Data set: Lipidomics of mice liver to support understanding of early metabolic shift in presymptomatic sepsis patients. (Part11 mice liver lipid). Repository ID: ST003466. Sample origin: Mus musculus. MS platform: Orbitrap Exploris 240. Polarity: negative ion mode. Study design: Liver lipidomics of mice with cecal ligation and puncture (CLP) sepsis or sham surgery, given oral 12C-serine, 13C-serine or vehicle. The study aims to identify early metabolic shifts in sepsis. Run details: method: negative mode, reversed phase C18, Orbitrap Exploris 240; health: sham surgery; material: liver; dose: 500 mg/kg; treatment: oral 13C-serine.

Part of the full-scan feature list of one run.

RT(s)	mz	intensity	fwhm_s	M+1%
368	939.154	1.3e5	7	-
368	446.845	1.0e5	5	-
368	866.450	9.0e4	5	-
368	430.860	8.7e4	10	-
368	514.893	7.1e4	8	-
368	289.938	6.9e4	10	-
368	586.820	6.3e4	10	-
369	1015.165	2.9e5	7	64
369	992.049	2.4e5	7	56
369	996.046	2.4e5	6	-
369	995.047	2.2e5	6	-
369	979.077	2.0e5	7	87
369	876.574	2.0e5	6	-
369	859.534	2.0e5	6	51
369	963.191	1.5e5	6	-
369	954.078	1.3e5	7	66
369	911.193	1.1e5	4	-
369	990.113	8.9e4	5	-
369	938.211	8.4e4	7	-
369	524.849	8.2e4	4	-
370	962.068	3.7e5	8	58
370	960.148	2.0e5	6	64
370	706.820	1.0e5	5	-
370	998.045	7.4e4	5	-
370	937.148	6.8e4	3	-
370	1001.158	1.3e5	8	-
370	828.480	1.2e5	7	-
370	893.154	1.1e5	6	-
370	961.228	9.2e4	6	-
370	924.179	8.6e4	6	-
371	981.076	2.8e5	7	55
371	994.047	2.6e5	7	-
371	877.578	9.1e4	9	-
371	577.076	7.0e4	3	-
374	418.894	7.5e4	9	-
374	554.869	6.2e4	20	-
375	769.148	1.4e5	5	56
376	220.814	7.4e4	3	-
376	512.166	6.4e4	15	-
376	771.146	2.4e5	7	57
376	771.518	1.5e5	9	-
376	773.068	9.6e4	7	73
376	217.866	8.4e4	18	-
376	868.048	7.2e4	7	-
377	829.096	2.4e5	6	66
377	742.155	1.5e5	6	64
377	808.513	9.6e4	7	-
377	639.128	9.3e4	6	-
377	263.889	8.7e4	15	-
377	231.917	6.7e4	8	-
377	223.839	6.2e4	19	-
377	816.071	6.2e4	6	-
378	306.937	1.6e5	17	-
378	849.123	1.6e5	5	61
378	201.071	1.3e5	6	-
378	768.188	1.2e5	5	-
378	940.539	1.1e5	8	-
378	769.189	1.0e5	3	66
378	492.109	9.2e4	15	-
378	1008.526	9.1e4	8	-
378	960.536	8.6e4	7	-
378	440.910	7.1e4	9	-
378	813.194	6.8e4	7	-
378	640.127	6.5e4	5	-
378	225.002	6.1e4	11	-
378	611.132	3.2e5	5	51
378	884.518	2.4e5	7	55
378	755.175	2.2e5	5	70
378	910.521	1.8e5	8	81
378	1086.475	1.6e5	8	50
378	753.541	1.0e5	7	-
378	772.521	9.0e4	9	-
378	930.503	8.1e4	9	-
378	939.521	6.9e4	7	-
378	366.911	5.8e4	13	-
379	828.094	2.9e5	6	-
379	204.974	2.1e5	19	-
379	565.281	1.2e5	12	41
379	952.506	1.1e5	7	73
379	853.133	1.0e5	6	73
379	1160.481	9.5e4	8	-
379	1108.466	8.6e4	5	-
379	222.985	8.0e4	14	-
379	988.534	7.4e4	8	77
379	730.222	6.8e4	7	-
379	222.028	6.3e4	10	-
379	295.043	6.1e4	17	-
379	239.949	5.9e4	22	-
380	1092.492	2.8e5	7	49
380	607.328	2.4e5	16	36
380	843.549	2.3e5	5	46
380	894.157	1.9e5	5	74
380	946.495	1.7e5	8	56
380	1014.479	1.6e5	8	43
380	1030.521	1.5e5	7	59
380	855.132	1.1e5	5	-
380	1222.450	1.0e5	9	67
380	978.508	9.7e4	7	82
380	962.474	9.1e4	6	58
380	1040.479	9.1e4	6	77
